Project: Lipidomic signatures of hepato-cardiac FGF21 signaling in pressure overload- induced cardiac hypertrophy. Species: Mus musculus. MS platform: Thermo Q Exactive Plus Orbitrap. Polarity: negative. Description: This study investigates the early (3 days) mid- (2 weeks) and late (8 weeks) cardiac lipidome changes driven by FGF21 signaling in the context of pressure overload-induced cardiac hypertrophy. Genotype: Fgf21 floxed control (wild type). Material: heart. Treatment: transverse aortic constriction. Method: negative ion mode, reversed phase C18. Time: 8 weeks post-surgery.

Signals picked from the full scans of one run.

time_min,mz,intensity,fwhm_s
1.46,170.8321,5.9e4,17
1.50,177.8589,1.5e5,24
1.51,217.8776,2.4e5,24
1.51,466.2941,1.7e5,4
1.51,212.8487,1.1e5,24
1.51,241.8252,7.4e4,24
1.51,552.3677,6.8e4,5
1.51,337.8560,6.6e4,22
1.52,333.8566,3.1e5,24
1.52,219.8780,2.2e5,28
1.52,338.8580,2.1e5,24
1.52,209.8491,8.3e4,24
1.53,150.8883,1.2e5,24
1.54,258.9008,3.7e5,25
1.54,198.9035,3.0e5,8
1.54,243.9057,2.7e5,25
1.54,201.8790,8.3e4,22
1.57,183.9162,1.6e5,25
1.57,376.8362,7.2e4,24
1.57,176.8582,6.0e4,5
1.58,335.8567,2.1e5,24
1.58,171.8842,1.5e5,24
1.59,195.8543,6.2e4,24
1.61,176.8584,6.7e4,5
1.62,180.8585,2.2e5,25
1.62,178.8578,1.3e5,10
1.62,161.9124,1.2e5,24
1.62,206.8500,7.0e4,25
1.62,210.8479,6.8e4,8
1.63,341.8845,9.1e4,19
1.66,218.8772,1.2e5,17
1.69,636.3501,1.1e5,8
1.69,652.3838,8.0e4,8
1.70,859.5881,3.9e5,6
1.70,682.3397,3.6e5,6
1.70,717.2914,2.8e5,6
1.70,508.3304,2.6e5,5
1.70,716.2934,2.5e5,6
1.70,585.3523,2.1e5,7
1.70,283.2644,1.2e5,6
1.70,671.2861,1.1e5,5
1.70,820.2160,7.4e4,6
1.70,640.2928,7.2e4,5
1.70,419.0330,6.8e4,4
1.70,218.1292,6.0e4,11
1.72,558.3336,2.3e5,5
1.72,839.6194,1.3e5,5
1.72,762.6008,9.6e4,5
1.73,184.8887,3.9e5,146
1.73,243.9529,6.4e4,12
1.73,230.9882,6.3e4,10
1.73,447.0275,6.2e4,7
1.73,433.0120,6.2e4,15
1.75,594.3782,4.1e5,5
1.75,161.8928,3.8e5,28
1.75,158.8919,3.5e5,44
1.76,187.8878,4.2e5,10
1.76,564.3312,1.4e5,5
1.78,218.8772,1.0e5,7
1.78,1003.6746,7.7e4,4
1.79,330.8575,2.1e5,5
1.80,244.9037,5.9e4,6
1.81,427.1588,1.6e5,3
1.81,327.2336,1.2e5,4
1.81,443.1536,1.2e5,3
1.81,178.8577,9.7e4,7
1.83,176.8582,6.5e4,7
1.89,326.1881,1.6e5,5
1.90,257.0052,6.4e4,26
1.91,507.1497,4.1e5,4
1.91,216.8532,3.8e5,33
1.91,505.1494,2.8e5,4
1.91,504.1507,2.7e5,4
1.91,150.8883,2.4e5,6
1.91,501.1518,2.4e5,4
1.91,509.1521,1.8e5,4
1.91,667.5330,1.8e5,4
1.91,506.1509,1.7e5,4
1.91,503.1499,1.5e5,4
1.91,177.9075,1.4e5,5
1.91,244.9036,1.1e5,4
1.91,152.8854,1.0e5,5
1.91,473.2829,9.5e4,4
1.91,158.8894,9.3e4,4
1.91,210.8479,8.8e4,10
1.91,176.8584,6.9e4,9
1.93,162.8873,1.0e5,7
1.93,212.9973,6.6e4,17
1.93,373.0111,6.5e4,8
1.93,333.0185,5.9e4,25
1.95,211.8492,6.0e4,67
1.97,403.1588,1.1e5,4
1.97,419.1541,6.5e4,3
2.03,161.8928,3.0e5,5
2.03,218.8773,1.3e5,17
2.05,554.3833,1.1e5,7
2.07,215.0092,4.1e5,113
2.10,178.8578,1.3e5,10
2.10,176.8583,7.3e4,4
2.11,395.1535,8.2e4,4
2.12,379.1589,1.2e5,4
2.13,330.8576,2.7e5,30
2.15,494.3258,8.7e4,5
2.15,466.3306,7.7e4,5
2.20,176.8583,7.2e4,10
2.22,188.8867,4.3e5,28
2.24,218.8772,1.1e5,3
2.26,178.8577,1.4e5,6
2.31,210.8479,8.8e4,27
2.34,337.8560,7.3e4,104
2.37,176.8584,6.9e4,6
2.47,178.8577,1.5e5,25
2.51,161.8928,3.5e5,3
2.52,366.8073,6.4e4,11
2.52,622.4094,6.3e4,7
2.55,330.8576,2.9e5,47
2.55,218.8773,1.4e5,8
2.56,301.8664,9.0e4,62
2.56,206.8500,8.6e4,150
2.58,176.8582,6.9e4,8
2.62,218.8772,1.1e5,3
2.64,441.2037,2.7e5,5
2.68,374.1728,3.2e5,5
2.68,436.1322,1.2e5,5
2.68,218.8773,1.1e5,7
2.68,434.1313,9.0e4,4
2.68,341.8579,8.3e4,15
2.68,355.0203,8.1e4,15
2.68,433.1326,7.0e4,4
2.68,358.8483,6.6e4,6
2.68,590.0902,6.3e4,5
2.69,355.1589,4.1e5,4
2.69,433.1134,1.1e5,4
2.69,431.1122,9.5e4,3
2.69,430.1142,7.9e4,4
2.69,430.1337,7.5e4,5
2.69,427.1151,6.3e4,3
2.69,365.0247,6.1e4,18
2.71,371.1538,2.6e5,4
2.72,176.8584,7.5e4,15
2.76,184.8629,1.7e5,7
2.78,240.9112,4.0e5,6
2.78,723.5957,3.8e5,5
2.78,152.8853,3.8e5,6
2.78,161.8928,3.6e5,47
2.78,274.8960,3.4e5,6
2.78,161.9124,3.2e5,5
2.78,171.8842,3.1e5,107
2.78,183.9162,2.5e5,128
2.78,259.9010,2.4e5,7
2.78,265.1481,2.2e5,9
2.78,177.9074,2.2e5,6
2.78,573.1471,2.1e5,5
2.78,164.8879,1.9e5,7
2.78,341.8847,1.9e5,8
2.78,156.9798,1.9e5,7
2.78,340.2037,1.7e5,10
2.78,311.1639,1.7e5,10
2.78,190.8583,1.5e5,7
2.78,178.8577,1.4e5,7
2.78,218.8773,1.4e5,17
2.78,182.9183,1.3e5,7
2.78,195.8543,1.2e5,7
2.78,151.8884,1.2e5,5
2.78,256.9063,1.0e5,6
2.78,192.8554,9.1e4,13
2.78,196.8781,9.1e4,6
2.78,160.8876,8.8e4,6
2.78,209.8220,8.5e4,7
2.78,163.8885,8.4e4,7
2.78,166.8900,8.4e4,8
2.78,297.1466,7.6e4,15
2.78,314.8658,7.4e4,8
2.78,275.8959,7.2e4,8
2.78,279.1636,6.9e4,7
2.78,327.1807,6.8e4,9
2.78,168.8351,5.9e4,7
2.82,202.8563,4.1e5,19
2.82,489.2165,4.0e5,5
2.82,326.1882,3.2e5,15
2.82,312.1725,2.4e5,135
2.82,557.1520,2.3e5,6
2.82,227.9066,2.2e5,83
2.82,217.8533,2.0e5,6
2.82,197.8557,1.9e5,7
2.82,197.8514,1.7e5,8
2.82,473.2828,1.5e5,7
2.82,746.6144,1.4e5,6
2.82,162.8873,1.4e5,6
2.82,161.8883,1.3e5,6
2.82,859.5885,1.3e5,6
2.82,158.8894,1.3e5,7
2.82,342.8557,1.1e5,16
2.82,170.8321,1.0e5,6
2.82,185.8631,9.0e4,5
2.82,293.1797,7.9e4,12
2.82,309.1746,6.7e4,10
2.82,324.8946,6.6e4,14
2.82,725.6427,6.2e4,18
2.84,228.8534,6.5e4,28
